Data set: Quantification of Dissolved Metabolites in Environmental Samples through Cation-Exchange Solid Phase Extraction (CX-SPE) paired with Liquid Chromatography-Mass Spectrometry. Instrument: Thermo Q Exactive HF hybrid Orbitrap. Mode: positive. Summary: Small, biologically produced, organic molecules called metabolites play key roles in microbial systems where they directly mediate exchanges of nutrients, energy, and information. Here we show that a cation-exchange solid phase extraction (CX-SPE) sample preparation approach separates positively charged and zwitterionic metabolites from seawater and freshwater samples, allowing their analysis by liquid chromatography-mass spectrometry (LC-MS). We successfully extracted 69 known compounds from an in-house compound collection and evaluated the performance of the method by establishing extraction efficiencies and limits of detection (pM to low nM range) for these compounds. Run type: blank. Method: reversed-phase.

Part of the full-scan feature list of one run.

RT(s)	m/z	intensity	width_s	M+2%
112	316.950	5.5e4	8	-
112	302.947	5.4e4	6	-
112	246.170	9.5e4	4	-
112	110.522	8.5e4	2	-
113	208.133	9.4e4	3	-
113	156.041	5.3e4	4	-
113	150.521	1.3e5	1	-
113	102.533	6.1e4	9	-
113	206.154	4.7e4	10	-
114	177.552	5.4e4	10	-
114	150.128	5.1e4	10	-
114	167.068	7.8e4	4	-
114	133.047	7.2e4	3	-
115	127.076	1.9e5	12	-
115	215.050	1.4e5	4	-
115	110.522	1.0e5	2	-
115	92.523	9.8e4	7	-
115	165.985	8.8e4	2	-
115	210.113	5.8e4	14	-
115	139.076	2.8e5	4	-
115	116.107	1.8e5	5	-
115	202.144	1.3e5	4	-
115	174.113	1.8e5	3	-
115	179.068	7.0e4	4	-
115	121.065	6.2e4	6	-
116	93.070	6.4e4	10	-
116	275.147	2.6e5	5	-
116	298.223	1.5e5	3	-
116	99.081	9.5e4	6	-
116	169.122	4.9e4	11	-
117	270.191	2.5e5	3	-
117	253.165	1.6e5	4	-
117	202.108	6.5e4	8	-
117	183.989	5.7e4	8	-
117	333.062	5.2e4	5	-
117	384.936	4.9e4	5	-
117	198.992	7.9e4	3	-
117	115.076	2.2e5	4	-
117	114.967	5.7e4	48	-
118	99.014	6.9e4	2	-
